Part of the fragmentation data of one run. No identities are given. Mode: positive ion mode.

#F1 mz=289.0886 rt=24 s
<moz>289.0893 272.0626 271.0594 261.0751 257.0810 245.0802 244.0677 243.0645 227.0694 215.0696 199.0747 187.0748</moz>
<i>100 9 86 4 4 15 4 40 10 24 5 9</i>

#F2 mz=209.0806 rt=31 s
<moz>209.0782 191.0694 181.0974 168.0641 167.0697 163.1112 163.0747 151.0386 149.0957 149.0594 149.0230 135.0800 124.0731 123.0438 120.0806 119.0852 108.0443 105.0697 101.0595 84.9595 70.0650 69.0334</moz>
<i>80 38 11 13 46 12 23 56 12 22 100 15 15 28 28 13 11 11 12 26 17 24</i>

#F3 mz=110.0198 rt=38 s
<moz>96.0090 87.0038 77.9985 67.0542</moz>
<i>11 100 8 6</i>

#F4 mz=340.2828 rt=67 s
<moz>340.2826 305.0262 288.0185 287.0155 276.0190 275.0156 257.0048 221.0270 206.0361 176.0699 175.0860 163.0862 158.0595 146.0597 130.0647 118.0649</moz>
<i>9 23 9 74 11 100 8 5 4 9 7 6 11 8 5 5</i>

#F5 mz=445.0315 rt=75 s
<moz>359.0299 357.0519 341.0204 339.0410 315.0414 314.0328 298.0340 297.0309 296.0237 273.0313 272.0239 267.9897 242.0106 241.0028 223.9997 222.9917 205.9894 195.9680 194.9608 181.9889 134.0597 110.0597</moz>
<i>9 9 16 26 59 14 6 64 26 39 14 17 22 8 100 8 16 7 7 9 47 12</i>

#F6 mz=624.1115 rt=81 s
<moz>499.1525 433.9322 359.0879 354.1827 341.0795 226.0380 208.0277</moz>
<i>4 5 4 5 22 100 31</i>

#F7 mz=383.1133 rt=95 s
<moz>351.1126 337.0691 319.0623 319.0408 303.0276 302.0342 301.0303 291.0283 290.0348 289.0312 259.0204 247.0191 190.0860 180.0381 148.0756 130.0650</moz>
<i>5 18 4 6 21 27 100 15 23 94 19 5 12 4 4 7</i>

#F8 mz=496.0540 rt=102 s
<moz>473.0384 455.0258 301.0219 283.0118 265.0010 257.0322 239.0220 221.0115 203.0009</moz>
<i>26 25 18 98 29 10 67 100 28</i>

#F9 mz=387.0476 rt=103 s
<moz>387.0472 345.9929 340.9875 339.9859 283.0142 247.1660 221.0123 113.0594 84.9602</moz>
<i>100 1 2 5 1 7 2 4 1</i>

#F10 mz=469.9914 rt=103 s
<moz>469.9912 407.9919 364.0014 346.9950 345.9910</moz>
<i>37 28 32 14 100</i>

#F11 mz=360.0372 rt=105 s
<moz>360.0370 257.0889 216.1221 123.1163 116.1069</moz>
<i>100 8 3 3 8</i>

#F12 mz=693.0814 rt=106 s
<moz>533.0710 360.0376 359.0343 358.0427 357.0362 154.9039 50.0529</moz>
<i>7 6 100 21 93 6 5</i>

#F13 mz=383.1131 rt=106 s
<moz>337.0539 319.0420 303.0272 302.0341 301.0309 291.0276 290.0343 289.0311 271.0198 259.0203 247.0207 190.0861 180.0373 172.0755 148.0747 130.0648</moz>
<i>9 24 23 33 100 17 20 92 8 25 8 8 5 4 7 9</i>

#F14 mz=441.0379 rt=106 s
<moz>441.0383 379.0375 335.0483 318.0414 317.0379</moz>
<i>41 29 20 15 100</i>

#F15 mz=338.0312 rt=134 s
<moz>315.0747 297.0050 269.0099 250.9991 240.9660 224.0075 223.0045 207.0099 133.0645 128.1065 102.0911</moz>
<i>10 18 11 19 5 7 100 13 5 4 6</i>

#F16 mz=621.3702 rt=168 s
<moz>621.3685 467.3470 298.2018 184.1690 84.0806</moz>
<i>70 13 14 100 8</i>

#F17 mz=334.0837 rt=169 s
<moz>334.0829 311.0681 299.1279 294.0645 293.0576 289.0556 288.0522 283.0491 271.0467 270.0417 265.0377 252.0301 247.0272 215.0312 177.0907 176.9841 163.1113 158.9733 142.0299</moz>
<i>15 29 5 8 100 8 95 6 7 75 14 7 5 11 4 8 4 11 5</i>

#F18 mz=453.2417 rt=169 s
<moz>227.1243 195.0984 165.0879 163.0725 151.0723</moz>
<i>17 91 100 6 57</i>

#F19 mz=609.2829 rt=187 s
<moz>343.0942 342.0930 341.0898 326.1604 325.1584 325.0824 324.0826 323.0801 307.1141 194.1177</moz>
<i>17 22 23 6 100 5 5 10 16 5</i>

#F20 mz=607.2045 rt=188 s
<moz>607.2039 493.1372 364.1058 359.1004 342.0925 341.0896 323.0790 295.0845 281.0692 245.0323 227.0217</moz>
<i>11 5 12 10 7 100 32 16 6 9 8</i>

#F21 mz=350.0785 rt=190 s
<moz>350.0788 327.0626 310.0557 309.0522 304.0467 291.0416 286.0363 269.0296 268.0258 250.0150 229.9738 211.9634</moz>
<i>7 15 5 54 10 5 55 8 100 9 5 19</i>

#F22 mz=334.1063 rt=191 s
<moz>317.1367 311.0934 293.0803 293.0558 289.0818 288.0756 271.0685 270.0643 270.0417 252.0533 234.0423 221.0113 177.0066 158.9960 120.0571</moz>
<i>4 6 16 5 4 49 6 100 5 14 6 5 14 9 11</i>

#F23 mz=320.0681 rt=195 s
<moz>320.0681 297.0521 280.0444 279.0416 275.0393 274.0364 257.0286 256.0258 238.0144 179.1062 158.9734</moz>
<i>8 20 8 100 4 74 4 70 7 7 7</i>

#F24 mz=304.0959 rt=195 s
<moz>281.0801 276.0747 259.0676 258.0642 240.0534 113.0594</moz>
<i>8 26 6 100 15 8</i>

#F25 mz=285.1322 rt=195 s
<moz>285.1300 267.1214 249.1113 235.0958 221.1165 217.0853 207.1014 199.0739 191.1060 189.0906 179.1062 175.0748 171.0798 168.1013 165.0543 161.0956 153.0542 147.0801 143.0849 139.0386 130.0648 97.0645</moz>
<i>76 27 17 88 15 76 35 17 16 100 25 25 27 16 19 28 35 16 12 18 70 15</i>

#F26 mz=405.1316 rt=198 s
<moz>386.2010 363.1122 362.1041 349.0959 348.0883 281.0804 276.0747 264.1641 259.0673 258.0643 246.1545 245.1505 240.0536 222.0414 151.0387</moz>
<i>8 14 16 22 13 9 24 4 6 100 6 4 16 4 6</i>

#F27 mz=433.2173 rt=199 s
<moz>433.2206 415.2146 378.0487 313.0705 293.1700 283.0597 279.1565 264.1650 263.1610 258.0651 251.1382 245.1504 228.0602 223.1436 218.1273 217.1253 216.1229 195.1487 193.0465</moz>
<i>100 4 3 3 2 2 4 4 38 2 2 7 2 10 2 2 3 12 4</i>

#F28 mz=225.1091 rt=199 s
<moz>185.0997 184.0962 167.0697 165.0878 163.0721 139.0749 125.0593</moz>
<i>5 87 8 10 100 11 7</i>

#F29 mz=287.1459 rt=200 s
<moz>225.1088 195.0984 181.0827 165.0879 163.0721 151.0722 113.0593</moz>
<i>13 10 28 6 100 22 16</i>

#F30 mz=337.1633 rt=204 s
<moz>337.1604 319.1530 301.1425 283.1320 273.1481 265.1216 261.0752 255.1374 241.1217 237.1270 221.1164 203.1061 193.1218 179.1062 177.1270 175.1113 161.0957 157.1009 133.1008 119.0853 115.0387 99.0438</moz>
<i>96 44 55 38 20 20 25 35 28 20 33 35 37 84 58 54 100 17 56 46 16 58</i>

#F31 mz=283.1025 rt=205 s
<moz>283.1027 278.0973 265.1545 261.0901 260.0866 255.1695 247.1444 242.0756 238.1434 220.1327 198.1122 177.0879 152.0702</moz>
<i>42 8 6 7 100 6 7 7 7 5 4 19 16</i>

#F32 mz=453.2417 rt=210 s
<moz>435.1960 417.1867 386.0777 342.0334 299.0695 283.1504 257.0800 227.1245 207.0984 196.1018 195.0984 177.0879 165.0879 151.0723</moz>
<i>17 9 8 6 6 6 7 21 11 4 100 11 64 6</i>

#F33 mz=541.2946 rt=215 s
<moz>315.1766 301.1609 283.1505 271.1506 253.1402 239.1244 227.1245 207.0983 195.0984 177.0878 165.0879 163.0722 151.0723</moz>
<i>5 8 34 4 5 24 6 83 91 84 100 33 32</i>

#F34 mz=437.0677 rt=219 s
<moz>437.0678 317.0781 316.0715 315.0642 300.0727 299.0693 288.0744 287.0695</moz>
<i>46 12 36 29 12 100 6 29</i>

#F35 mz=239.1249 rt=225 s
<moz>209.1140 198.1121 177.0879 163.0722</moz>
<i>6 31 11 100</i>

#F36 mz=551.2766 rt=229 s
<moz>551.2766 369.1845 338.1616 337.1585 325.1586 293.1325 249.1065 237.1064 205.0804</moz>
<i>27 4 7 100 34 31 43 7 14</i>

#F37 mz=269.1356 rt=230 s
<moz>207.0984 177.0878 163.0722 138.0547</moz>
<i>17 100 93 6</i>

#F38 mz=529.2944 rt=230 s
<moz>433.2149 357.1631 301.1609 283.1506 269.1348 253.1399 241.1402 239.1245 237.1088 225.1089 223.1296 209.1143 208.1016 207.0984 195.0985 183.0985 178.0921 177.0878 165.0879 163.0723 153.0879 151.0723</moz>
<i>7 6 7 34 7 16 7 20 9 12 22 10 8 100 72 14 6 96 75 23 15 14</i>

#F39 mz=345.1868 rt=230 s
<moz>269.1349 239.1245 207.0984 204.1072 203.1040 178.0916 177.0879 163.0722</moz>
<i>4 9 59 7 5 5 100 54</i>

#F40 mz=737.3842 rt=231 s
<moz>418.2276 417.2242 263.1612 248.1696 247.1662 193.0468</moz>
<i>14 100 7 6 74 9</i>

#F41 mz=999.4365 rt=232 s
<moz>680.2786 679.2755 539.2304 499.1631 400.1416 395.1364 378.1294 377.1259 359.1148 255.0897 237.0792</moz>
<i>16 100 15 7 9 41 7 77 16 13 22</i>

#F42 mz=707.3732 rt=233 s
<moz>388.2164 387.2129 247.1662</moz>
<i>13 100 35</i>

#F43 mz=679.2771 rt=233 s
<moz>679.2755 539.2307 499.1620 400.1420 396.1409 395.1364 378.1292 377.1259 359.1461 359.1144 343.1505 260.0955 255.0897 249.0789 237.0792</moz>
<i>66 14 6 17 5 51 10 100 19 18 4 5 34 4 59</i>

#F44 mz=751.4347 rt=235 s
<moz>388.2165 387.2130 247.1662</moz>
<i>14 100 34</i>

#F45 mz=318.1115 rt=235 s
<moz>295.0956 290.0903 273.0834 272.0798 259.1299 254.0690</moz>
<i>11 27 7 100 8 14</i>

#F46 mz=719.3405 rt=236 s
<moz>457.1437 400.1783 399.1750 382.1669 381.1658 359.1467 343.1506 338.1607 337.1585 259.1310 241.1192 163.0359</moz>
<i>4 14 100 5 34 6 16 8 90 6 25 8</i>

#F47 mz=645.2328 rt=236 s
<moz>449.1308 448.1278 393.0681 392.0653 374.0549 345.0156 336.0031</moz>
<i>10 85 9 100 5 7 17</i>

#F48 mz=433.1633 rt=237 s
<moz>433.1634 295.0957 290.0905 273.0834 272.0800 254.0692 229.0743</moz>
<i>64 7 28 6 100 14 4</i>

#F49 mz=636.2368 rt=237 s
<moz>636.2374 472.1301 458.1462 457.1437 456.1494 442.0833 440.1360 439.1330 278.0495 180.1014 124.0391</moz>
<i>100 4 15 90 7 9 4 21 19 7 5</i>

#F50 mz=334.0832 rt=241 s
<moz>334.0837 311.0679 294.0602 293.0573 289.0551 288.0521 271.0444 270.0416 252.0301 158.9735</moz>
<i>11 21 9 100 5 74 5 70 7 10</i>

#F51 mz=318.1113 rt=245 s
<moz>295.0955 290.0902 273.0832 272.0797 254.0689</moz>
<i>12 29 6 100 14</i>

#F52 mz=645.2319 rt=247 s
<moz>449.1299 448.1276 422.0877 393.0676 392.0651 374.0551 345.0157 336.0028</moz>
<i>9 59 4 11 100 4 7 17</i>

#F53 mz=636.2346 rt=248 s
<moz>636.2368 472.1313 458.1462 457.1436 456.1591 442.0829 439.1326 401.0808 278.0493 180.1013 124.0389</moz>
<i>100 4 12 92 6 10 19 4 24 8 5</i>

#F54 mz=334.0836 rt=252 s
<moz>334.0834 317.0800 311.0679 294.0602 293.0573 289.0550 288.0520 271.0446 270.0416 252.0301 176.9839 161.0955 158.9734</moz>
<i>14 8 22 8 100 6 80 6 75 8 5 5 11</i>

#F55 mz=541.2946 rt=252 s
<moz>301.1609 283.1504 253.1400 207.0983 195.0984 177.0878 165.0878</moz>
<i>13 49 5 95 18 100 16</i>

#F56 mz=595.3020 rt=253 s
<moz>595.3009 369.1844 338.1611 337.1584 249.1064</moz>
<i>23 40 7 100 33</i>

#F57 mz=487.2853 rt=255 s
<moz>487.2899 470.2776 469.2744 468.2779 451.2638 407.2564 401.2119 390.0702 389.2461 373.2171 311.1995 173.0957 161.0957 123.0782</moz>
<i>28 15 100 14 6 19 8 6 11 9 16 4 5 8</i>

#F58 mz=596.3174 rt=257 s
<moz>596.3181 400.2160 399.2127 245.1505 220.0938 177.0518 122.0709</moz>
<i>30 11 100 36 9 7 5</i>

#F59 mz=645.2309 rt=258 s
<moz>449.1295 448.1275 393.0679 392.0651 374.0545 345.0153 336.0028</moz>
<i>11 79 11 100 5 7 17</i>

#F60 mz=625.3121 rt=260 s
<moz>625.3101 596.3041 595.3016 564.2776 563.2751 531.2497 399.1950 369.1843 367.1686 338.1614 337.1583 293.1323 261.1063 250.1091 249.1063 217.0802 207.0983 177.0878</moz>
<i>7 5 33 12 86 13 9 35 21 7 90 16 26 5 100 38 8 5</i>

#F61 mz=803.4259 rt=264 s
<moz>448.1275 437.2138 425.2137 419.1746 414.2054 413.2072 392.0652 259.1297</moz>
<i>11 5 10 4 13 100 12 10</i>

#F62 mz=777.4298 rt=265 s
<moz>414.2134 413.2106 399.2180 388.2167 387.2142 247.1662</moz>
<i>13 100 5 4 33 6</i>

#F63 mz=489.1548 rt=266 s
<moz>449.1306 448.1274 393.0678 392.0649 391.0568 374.0548 345.0154 336.0028</moz>
<i>9 58 12 100 5 6 11 21</i>

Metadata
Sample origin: Alternaria
Instrument: Q Exactive
Run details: method: C18 reverse phase, positive ESI, Q Exactive; material: fungal culture extract; extract: ethyl acetate; time: 3 weeks
Project: Chemical and Genetic Fungal Diversity
Tags: LCMS, ALTERNARIA
